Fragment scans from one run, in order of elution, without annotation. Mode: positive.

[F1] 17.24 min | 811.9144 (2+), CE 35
mass,Abund
666.0900,6
666.9030,12
679.9460,9
680.7053,42
681.3965,11
723.2221,15
728.5438,7
737.1351,100
737.9505,22
788.9936,24
793.7953,7
794.4270,10
1066.4481,7
1067.4550,6
1165.4823,10
1166.5038,12
1222.5475,5
1223.4611,5

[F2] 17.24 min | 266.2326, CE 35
mass,Abund
138.0235,2
166.0629,6
167.0997,7
174.2002,3
195.1422,3
201.9713,66
203.0838,6
224.9074,3
238.0706,100
239.1035,3
248.2847,11
249.1494,26
251.1412,7

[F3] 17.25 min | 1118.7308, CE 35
mass,Abund
662.3809,58
908.3420,100
1012.3562,34
1074.0616,73

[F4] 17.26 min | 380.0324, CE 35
mass,Abund
311.9749,100

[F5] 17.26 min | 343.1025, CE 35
mass,Abund
163.1295,31
181.0269,13
275.1214,3
298.2888,3
324.9829,100

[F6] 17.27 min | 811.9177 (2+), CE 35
mass,Abund
666.6961,12
679.8597,8
680.6995,52
681.4236,10
723.3336,12
728.5394,4
736.6428,32
737.4513,100
789.0705,23
794.1109,10
1066.5372,8
1067.4514,5
1164.4932,4
1165.4749,11
1166.5134,16
1167.5862,3
1222.4701,6
1223.5203,7

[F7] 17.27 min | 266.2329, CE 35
mass,Abund
138.0209,5
166.1413,5
167.1280,8
174.0756,4
174.8993,2
195.2063,4
197.0369,2
202.0980,47
203.1717,4
223.0435,3
237.9451,100
238.9781,4
248.2621,8

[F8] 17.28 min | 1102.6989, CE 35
mass,Abund
339.1471,9
357.2751,5
485.1588,15
486.2794,22
607.2357,9
608.3076,8
647.4841,25
648.3674,27
665.3384,81
666.3806,100
746.3110,7
892.4805,5
893.3120,8
971.3672,7
989.3188,5
1043.9514,6
1044.5603,33
1084.5098,47

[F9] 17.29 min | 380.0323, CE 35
mass,Abund
311.9356,100

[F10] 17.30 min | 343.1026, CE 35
mass,Abund
163.1057,30
181.0390,8
238.0521,3
273.9189,3
275.0481,5
282.1623,3
283.1509,2
297.1550,3
298.3219,3
324.9575,100
333.7968,2

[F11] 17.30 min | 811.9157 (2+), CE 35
mass,Abund
666.6989,14
680.2077,27
680.9548,40
722.7538,5
723.4334,12
728.7114,6
736.6540,30
737.5093,100
788.8191,17
789.4350,6
794.0475,12
1066.6078,7
1067.6013,5
1164.6099,6
1165.7424,12
1166.6062,14
1222.4766,4
1223.4950,7

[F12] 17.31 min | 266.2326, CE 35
mass,Abund
119.1406,2
137.9504,3
166.1442,12
167.1316,8
174.0974,8
202.0347,50
202.9630,3
220.9195,3
225.0832,2
230.0188,3
238.0034,100
238.9961,4
248.1480,4
249.2733,3
251.0951,3

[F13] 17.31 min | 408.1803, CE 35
mass,Abund
162.1241,12
262.0094,44
279.0959,100
333.2723,12
390.2632,4

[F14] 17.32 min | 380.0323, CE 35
mass,Abund
311.9390,100

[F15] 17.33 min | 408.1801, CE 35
mass,Abund
162.1295,14
262.0000,43
279.1217,100
333.1737,15
390.1789,3

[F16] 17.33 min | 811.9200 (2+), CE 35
mass,Abund
666.2968,6
666.9814,15
680.3293,35
681.0464,38
723.2930,19
728.5739,6
736.9234,63
737.5438,100
788.8084,22
789.5273,8
794.1611,9
1066.5574,6
1067.5332,6
1164.5865,7
1165.5897,11
1166.5116,17
1222.5642,7
1223.6399,9

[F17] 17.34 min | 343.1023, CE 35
mass,Abund
163.1183,46
181.0020,37
235.0514,5
273.9255,15
275.0504,28
280.1274,5
285.9391,4
289.6833,4
297.1667,4
298.1398,4
299.0349,3
305.3237,4
310.3371,5
314.3054,11
315.3869,4
321.2752,4
324.8970,100
333.9710,15

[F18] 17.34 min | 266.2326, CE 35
mass,Abund
166.0408,12
167.1175,4
174.1335,4
175.0295,3
194.9047,6
201.9954,65
203.0218,3
220.7886,2
225.1925,3
237.8911,100
238.8650,2
249.0882,3
251.1307,3

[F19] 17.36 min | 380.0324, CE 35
mass,Abund
311.9775,100

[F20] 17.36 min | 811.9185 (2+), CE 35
mass,Abund
666.6898,16
680.1318,20
680.9100,61
722.8007,6
723.5816,12
728.2823,9
736.8458,60
737.4788,100
788.9343,38
794.1891,12
802.5444,6
1066.4869,7
1067.5349,8
1164.4702,10
1165.4750,16
1166.5803,22
1222.5022,7
1223.5101,8

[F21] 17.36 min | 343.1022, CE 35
mass,Abund
163.0603,30
181.1456,100
252.7524,4
274.0955,9
275.0512,34
279.2303,7
282.2371,17
293.8889,5
297.3418,12
298.1947,12
301.3209,8
301.9692,7
305.1794,5
307.2364,9
324.1581,7
325.0352,72
326.2867,5
333.9733,12

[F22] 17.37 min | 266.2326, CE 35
mass,Abund
166.0428,12
167.0644,2
173.9913,8
202.0329,47
203.0442,8
221.0389,4
222.9473,5
229.9523,3
238.0510,100
239.1026,2
249.1264,6
256.9611,3
258.0463,5

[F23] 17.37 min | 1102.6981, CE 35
mass,Abund
339.2018,6
485.3098,13
486.2801,19
487.0852,5
607.3436,5
608.3690,7
633.2649,4
647.2655,20
648.2751,26
665.2195,61
666.3027,100
892.4951,6
893.4137,7
971.4258,7
989.3755,5
1044.5437,19
1074.3923,5
1084.5216,59

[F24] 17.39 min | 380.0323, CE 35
mass,Abund
311.9251,100

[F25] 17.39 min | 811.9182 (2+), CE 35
mass,Abund
666.7515,14
680.2113,31
680.9442,56
723.4471,21
728.7208,9
736.8222,63
737.5114,100
788.8057,23
789.5198,9
794.3658,17
802.7066,7
1066.5813,8
1067.5798,6
1164.5149,10
1165.5477,15
1166.5210,21
1222.8135,7
1223.6241,7

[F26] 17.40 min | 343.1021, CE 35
mass,Abund
163.1564,39
181.1570,64
184.9867,16
199.1376,13
240.1853,10
271.2740,7
273.9915,30
274.9902,51
279.0203,8
283.2363,5
287.2169,14
297.0767,24
298.6968,13
310.9906,7
322.6692,9
325.0856,100
333.2886,17
334.3337,15

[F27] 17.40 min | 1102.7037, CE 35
mass,Abund
339.1332,5
485.4257,21
486.3736,13
487.1321,6
505.3072,4
607.5605,5
608.4415,10
647.3147,22
648.3405,23
665.2274,67
666.1991,100
860.4718,4
891.5303,4
892.4124,14
893.3110,10
971.3757,5
1044.4851,26
1084.5177,43

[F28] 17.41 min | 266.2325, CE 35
mass,Abund
138.1540,3
166.0591,8
167.1638,7
173.9743,6
194.0249,2
195.0986,5
202.0945,49
203.1083,4
220.1750,4
222.8844,4
225.0789,3
237.9355,100
238.9263,8
249.2535,17
258.0215,7

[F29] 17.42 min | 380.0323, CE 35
mass,Abund
311.8987,100

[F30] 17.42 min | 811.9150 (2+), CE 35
mass,Abund
666.7369,16
679.8788,10
680.7040,58
681.4501,13
723.4391,21
728.5912,7
736.6979,54
737.4668,100
788.8379,25
789.5364,5
793.7751,7
794.4819,11
1066.4397,5
1067.4646,8
1164.4834,8
1165.5249,9
1166.4414,20
1223.5630,9

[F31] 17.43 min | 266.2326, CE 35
mass,Abund
119.0192,3
137.8921,2
165.9928,14
167.1152,5
174.0379,11
195.1973,5
201.9533,61
203.1227,5
222.2037,3
223.0085,3
225.1776,4
227.0400,3
229.7508,3
237.9623,100
238.9947,6
248.0713,7
249.1022,2
251.0303,2

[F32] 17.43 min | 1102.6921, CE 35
mass,Abund
339.2583,10
485.1982,13
486.2694,24
598.2047,5
607.3547,5
608.2203,8
647.4143,21
648.4308,36
665.3226,100
666.2750,95
835.3158,7
892.4113,15
893.3380,11
971.3909,11
989.4351,7
1044.3115,37
1074.6382,6
1084.5029,37

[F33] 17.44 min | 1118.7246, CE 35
mass,Abund
571.5286,40
795.2017,27
919.4794,21
1086.5966,100
1099.7275,77

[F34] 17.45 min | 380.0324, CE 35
mass,Abund
311.8937,100

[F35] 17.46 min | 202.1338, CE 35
mass,Abund
84.0152,4
110.1224,4
112.8574,16
130.0410,100
132.1063,22
138.1538,6
146.1575,11
156.1917,39
159.0145,72
160.1181,22
160.9978,15
167.0588,67
174.0070,62
175.1713,46
178.1099,20
184.0708,37
184.8110,8
187.8743,11

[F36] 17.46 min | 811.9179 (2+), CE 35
mass,Abund
666.1313,6
666.8463,11
680.1956,18
680.9271,44
722.8702,6
723.6047,10
728.2296,6
737.1765,100
737.9298,21
789.0012,21
793.8117,5
794.5336,9
802.7833,5
1066.4746,5
1067.4846,6
1165.6372,11
1166.5125,14
1223.5684,6

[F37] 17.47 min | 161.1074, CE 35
mass,Abund
144.0928,100

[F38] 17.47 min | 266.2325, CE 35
mass,Abund
166.0119,12
167.0823,5
173.9569,9
193.1955,2
195.0318,3
197.0526,2
202.0431,52
203.1700,3
223.2242,3
237.9332,100
238.9547,2
248.1400,4
249.1492,8
250.7721,2

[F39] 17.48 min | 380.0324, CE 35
mass,Abund
311.9536,100

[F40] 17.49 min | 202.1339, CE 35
mass,Abund
85.0775,7
102.0755,8
113.0972,14
130.0435,58
132.0693,28
133.0999,7
138.1107,10
154.9565,6
156.1995,21
159.0781,32
160.9737,10
167.1614,38
170.9577,9
173.0310,20
173.9967,100
174.9556,50
184.0844,25
185.0809,9

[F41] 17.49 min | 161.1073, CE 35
mass,Abund
144.0712,100

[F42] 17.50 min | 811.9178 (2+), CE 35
mass,Abund
666.1469,9
666.7942,10
680.1728,29
680.9302,44
722.7474,6
723.4653,15
728.6282,8
736.7829,47
737.5027,100
788.7618,23
789.4647,9
794.0657,12
1066.4253,9
1067.4724,7
1164.5157,8
1165.4961,12
1166.4805,19
1223.5677,7

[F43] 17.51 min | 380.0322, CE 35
mass,Abund
311.9326,100

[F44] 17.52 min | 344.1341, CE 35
mass,Abund
147.0700,76
165.0164,100
180.1071,10
182.0695,9
309.0875,14
327.1762,2

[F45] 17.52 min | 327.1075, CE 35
mass,Abund
133.1447,15
147.0900,5
165.0237,25
175.0177,29
177.0362,7
215.1960,5
228.1297,3
229.0401,2
233.1120,9
239.1662,4
250.9272,100
270.2076,11
271.0928,6
283.1860,12
284.1349,24
291.2726,2
308.9791,20
318.1731,3

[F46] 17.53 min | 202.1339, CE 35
mass,Abund
69.0179,2
87.9155,6
113.1541,7
113.8953,5
130.0599,82
138.0459,21
156.0700,11
159.0249,36
160.9816,12
166.1746,43
167.1572,34
171.8844,9
173.9559,80
175.0072,100
179.1609,3
184.1702,17
184.9208,3

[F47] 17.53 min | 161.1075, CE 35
mass,Abund
144.1034,100

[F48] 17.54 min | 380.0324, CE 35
mass,Abund
311.9081,100

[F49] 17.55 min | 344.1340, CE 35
mass,Abund
147.0323,72
165.0707,100
180.1315,12
181.9546,9
276.0740,2
308.9317,15
327.1322,4

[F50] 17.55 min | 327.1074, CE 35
mass,Abund
99.0736,5
133.1437,11
147.1656,3
165.0993,14
175.0232,21
177.0573,2
215.1938,3
227.9413,6
229.0832,4
233.0246,7
250.8795,100
269.3278,6
270.1941,11
282.2938,4
283.1544,9
283.9848,16
291.2019,3
309.0997,27

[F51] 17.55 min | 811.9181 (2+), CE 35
mass,Abund
666.2115,11
666.9854,13
680.1764,22
680.9523,52
722.7749,9
723.5905,16
736.7416,44
737.4892,100
788.8143,21
789.4184,6
793.8720,5
794.6225,9
1066.4697,6
1067.4785,7
1165.6553,14
1166.5187,17
1222.5027,6
1223.4902,8

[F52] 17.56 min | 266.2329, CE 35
mass,Abund
138.0279,3
166.1426,7
167.2060,3
174.1367,8
195.1124,3
202.0334,35
203.0650,3
222.8676,4
225.0785,3
230.0219,3
237.9811,100
239.0849,2
248.0628,4
249.0803,8
256.7894,3
257.8009,3

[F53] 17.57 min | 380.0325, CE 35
mass,Abund
311.9426,100

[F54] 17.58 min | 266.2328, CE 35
mass,Abund
119.1172,3
138.0445,3
166.0303,11
167.1092,8
174.0600,6
195.0451,5
201.9460,66
202.7681,4
223.1472,3
238.0145,100
238.9921,5
248.0872,3
249.0343,26
257.8298,7

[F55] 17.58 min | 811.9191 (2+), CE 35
mass,Abund
666.7371,11
680.5574,52
681.3675,9
722.7198,4
723.3661,11
728.5887,5
736.6454,29
737.4623,100
789.0012,22
793.7830,6
794.4594,5
802.6181,4
1066.4786,5
1067.4679,7
1164.6451,6
1165.5811,9
1166.5315,14
1223.5708,7

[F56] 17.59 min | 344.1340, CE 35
mass,Abund
147.1555,70
165.0423,100
180.1400,9
182.0020,9
276.1152,7
309.0717,13
326.1575,2
327.1685,4

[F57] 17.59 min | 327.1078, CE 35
mass,Abund
133.1281,8
165.1790,7
174.9480,20
177.1003,4
195.1235,3
215.1173,5
229.2170,5
232.9554,3
250.9767,100
260.8549,3
270.2296,6
271.2514,3
281.1172,5
283.1402,11
284.1213,18
303.7626,3
309.2762,19
318.2065,7

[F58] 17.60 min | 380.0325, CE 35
mass,Abund
311.9494,100

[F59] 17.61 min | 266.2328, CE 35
mass,Abund
166.0465,15
167.1359,4
174.0162,4
202.1002,70
202.9372,4
224.9935,3
230.1471,2
237.9653,100
238.9077,5
248.3100,5
249.2099,8

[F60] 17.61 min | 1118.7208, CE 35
mass,Abund
575.6497,100
681.1983,85
1086.1403,92

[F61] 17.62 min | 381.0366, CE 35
mass,Abund
311.9980,32
312.9871,100

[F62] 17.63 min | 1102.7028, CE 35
mass,Abund
339.1131,7
485.3347,10
486.2587,12
487.3441,5
607.3260,4
608.3326,9
647.2272,14
648.3172,29
665.2303,62
666.3008,100
835.2587,5
892.4987,9
893.5312,7
971.3861,5
989.4753,7
1043.8132,4
1044.5376,16
1084.4753,38

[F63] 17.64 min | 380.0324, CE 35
mass,Abund
311.9556,100

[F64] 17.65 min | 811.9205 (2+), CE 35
mass,Abund
666.1090,5
667.0290,13
680.1653,16
680.9548,44
722.7443,6
723.5018,9
728.1821,5
736.6636,28
737.4461,100
788.8287,15
789.5745,7
794.0201,10
1066.4221,6
1164.4724,6
1165.5028,10
1166.4705,15
1222.7021,5
1223.5906,5

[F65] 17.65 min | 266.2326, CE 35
mass,Abund
119.0414,3
138.0379,3
166.1359,14
167.1794,8
173.9527,5
174.9936,5
195.1255,6
202.0060,47
203.0894,7
221.0660,2
223.0787,3
229.1119,3
230.0957,2
238.0354,100
239.1031,3
247.9946,5
249.0625,4
251.2101,3

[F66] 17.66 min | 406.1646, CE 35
mass,Abund
259.1372,100
277.1908,6
313.0634,2
388.1232,10

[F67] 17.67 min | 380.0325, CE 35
mass,Abund
311.9262,100

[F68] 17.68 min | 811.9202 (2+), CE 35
mass,Abund
666.7707,12
680.1833,22
680.9594,50
723.3649,12
728.6734,7
736.7647,38
737.4752,100
788.9620,27
794.1225,9
802.7122,5
1066.4197,5
1067.4690,6
1164.5420,6
1165.6259,13
1166.5425,14
1167.4906,4
1222.5861,4
1223.5763,7

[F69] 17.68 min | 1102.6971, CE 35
mass,Abund
339.2238,6
485.3431,11
486.2616,19
487.3219,5
504.3835,6
607.4185,7
608.3574,6
647.2780,16
648.3898,17
665.2793,75
666.2427,100
892.5479,11
893.5284,8
971.5084,10
989.4319,4
1043.8812,6
1044.5422,14
1084.6023,38

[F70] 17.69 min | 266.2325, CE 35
mass,Abund
119.1110,2
166.1118,14
167.1554,14
174.0040,6
174.9656,4
195.1254,7
202.1063,45
203.1956,2
222.8423,6
225.1881,2
237.9192,100
238.9336,5
248.0776,6
251.0408,4

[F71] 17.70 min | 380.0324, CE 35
mass,Abund
311.9768,100

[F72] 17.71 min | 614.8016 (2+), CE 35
mass,Abund
243.9702,4
289.2742,6
363.0626,3
412.4799,3
434.3430,5
436.3240,3
448.2822,36
449.2561,100
450.3494,10
452.2196,3
485.0632,3
507.2214,3
515.8517,3
579.0185,6
583.0381,6
595.7593,3
596.7598,7
752.4022,3

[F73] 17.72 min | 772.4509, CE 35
mass,Abund
592.4097,20
754.3901,100

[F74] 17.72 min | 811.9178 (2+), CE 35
mass,Abund
666.7347,13
680.1879,24
680.9485,57
723.2103,22
728.6323,9
736.6604,38
737.3290,100
737.9860,25
788.9935,30
793.8898,6
794.5178,12
1066.5049,7
1067.4409,6
1164.5277,6
1165.5588,12
1166.4993,20
1222.4529,6
1223.4524,8

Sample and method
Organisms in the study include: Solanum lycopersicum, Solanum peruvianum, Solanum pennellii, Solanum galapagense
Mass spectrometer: LTQ-FT (Thermo Fisher Scientific)
Sample: cultivar: Furikoma; tissue: fruit; organism: Solanum lycopersicum
Dataset: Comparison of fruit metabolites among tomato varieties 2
